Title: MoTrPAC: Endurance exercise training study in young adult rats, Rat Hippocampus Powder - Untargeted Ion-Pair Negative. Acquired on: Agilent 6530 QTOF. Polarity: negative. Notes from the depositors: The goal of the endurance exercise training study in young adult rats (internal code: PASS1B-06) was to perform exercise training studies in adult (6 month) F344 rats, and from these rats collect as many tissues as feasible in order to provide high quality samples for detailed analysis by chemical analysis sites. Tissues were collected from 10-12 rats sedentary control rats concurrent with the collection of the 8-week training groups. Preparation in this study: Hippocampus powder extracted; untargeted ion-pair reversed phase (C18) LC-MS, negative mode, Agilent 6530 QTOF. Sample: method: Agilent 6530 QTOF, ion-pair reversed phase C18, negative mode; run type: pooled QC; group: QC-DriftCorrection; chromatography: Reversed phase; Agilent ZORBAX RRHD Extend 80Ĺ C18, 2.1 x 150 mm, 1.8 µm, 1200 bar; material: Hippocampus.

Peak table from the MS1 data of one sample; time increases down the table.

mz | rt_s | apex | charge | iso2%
999.994 | 875 | 1.1e3 | - | -
556.968 | 875 | 1.1e3 | - | -
992.991 | 875 | 1.1e3 | - | -
730.604 | 876 | 2.0e3 | - | -
652.064 | 876 | 1.4e3 | - | -
280.157 | 876 | 1.4e3 | - | -
963.996 | 876 | 1.0e3 | - | -
647.325 | 877 | 1.7e3 | - | -
1128.030 | 877 | 1.5e3 | - | -
1160.046 | 877 | 1.5e3 | - | -
1164.033 | 877 | 1.4e3 | - | -
491.314 | 877 | 1.3e3 | - | -
978.018 | 877 | 1.3e3 | - | -
1081.025 | 877 | 1.1e3 | - | -
1041.022 | 877 | 1.1e3 | - | -
398.145 | 878 | 2.0e3 | - | -
1184.032 | 878 | 1.2e3 | - | -
1044.030 | 878 | 1.1e3 | - | -
986.237 | 878 | 1.1e3 | - | -
471.259 | 878 | 1.0e3 | - | -
518.270 | 879 | 2.9e3 | - | -
130.944 | 879 | 2.7e3 | - | -
570.318 | 879 | 2.1e3 | - | -
561.357 | 879 | 2.0e3 | - | -
468.283 | 879 | 1.8e3 | - | -
728.266 | 879 | 1.8e3 | - | -
390.002 | 879 | 1.6e3 | - | -
1032.035 | 879 | 1.5e3 | - | -
571.852 | 879 | 1.5e3 | - | -
1174.037 | 879 | 1.3e3 | - | -
1176.030 | 879 | 1.3e3 | - | -
1038.029 | 879 | 1.2e3 | - | -
1084.033 | 879 | 1.1e3 | - | -
141.017 | 879 | 1.1e3 | - | -
557.178 | 879 | 1.1e3 | - | -
623.343 | 880 | 5.2e3 | - | -
931.465 | 880 | 4.8e3 | 1 | -
809.597 | 880 | 4.4e3 | - | -
1038.424 | 880 | 3.9e3 | 1 | -
572.314 | 880 | 3.3e3 | - | -
880.443 | 880 | 2.8e3 | - | -
554.452 | 880 | 2.5e3 | - | -
1123.400 | 880 | 2.4e3 | - | -
390.311 | 880 | 2.1e3 | - | -
505.340 | 880 | 1.9e3 | - | -
586.328 | 880 | 1.9e3 | - | -
554.303 | 880 | 1.7e3 | - | -
1098.033 | 880 | 1.5e3 | 1 | -
314.169 | 880 | 1.5e3 | - | -
1012.017 | 880 | 1.5e3 | - | -
1028.024 | 880 | 1.2e3 | - | -
1036.025 | 880 | 1.1e3 | - | -
513.992 | 880 | 1.1e3 | - | -
199.170 | 881 | 5.0e3 | - | -
734.411 | 881 | 4.4e3 | - | -
902.426 | 881 | 2.9e3 | - | -
824.548 | 881 | 2.6e3 | - | -
63.992 | 881 | 1.5e3 | - | -
1126.033 | 881 | 1.3e3 | - | -
491.321 | 881 | 1.3e3 | - | -
1154.039 | 881 | 1.2e3 | - | -
1042.022 | 881 | 1.0e3 | - | -
475.325 | 883 | 1.5e3 | - | -
1194.023 | 883 | 1.1e3 | - | -
489.364 | 884 | 2.2e3 | - | -
557.282 | 884 | 1.9e3 | - | -
826.785 | 884 | 1.8e3 | - | -
632.281 | 884 | 1.7e3 | - | -
656.830 | 884 | 1.6e3 | - | -
996.743 | 884 | 1.3e3 | - | -
401.896 | 884 | 1.2e3 | - | -
953.251 | 884 | 1.1e3 | - | -
959.199 | 885 | 4.6e3 | 1 | -
507.272 | 885 | 4.5e3 | - | -
783.293 | 885 | 4.4e3 | 1 | -
786.269 | 885 | 4.1e3 | 1 | -
327.195 | 885 | 3.9e3 | - | -
1129.152 | 885 | 3.4e3 | - | -
868.270 | 885 | 1.9e3 | - | -
485.278 | 885 | 1.8e3 | - | -
542.304 | 885 | 1.6e3 | - | -
911.762 | 885 | 1.5e3 | - | -
132.924 | 885 | 1.5e3 | - | -
255.231 | 885 | 1.2e3 | - | -
668.627 | 885 | 1.0e3 | - | -
496.312 | 886 | 4.5e3 | - | -
1188.560 | 886 | 3.6e3 | 1 | -
730.619 | 886 | 2.6e3 | 1 | -
810.597 | 886 | 2.5e3 | - | -
1095.634 | 886 | 1.9e3 | - | -
967.458 | 886 | 1.8e3 | - | -
558.291 | 886 | 1.6e3 | - | -
945.476 | 886 | 1.5e3 | - | -
493.338 | 886 | 1.5e3 | - | -
571.331 | 886 | 1.4e3 | - | -
1015.133 | 886 | 1.4e3 | - | -
727.642 | 886 | 1.4e3 | - | -
1196.031 | 886 | 1.3e3 | - | -
1042.005 | 886 | 1.1e3 | - | -
760.203 | 887 | 4.9e3 | - | -
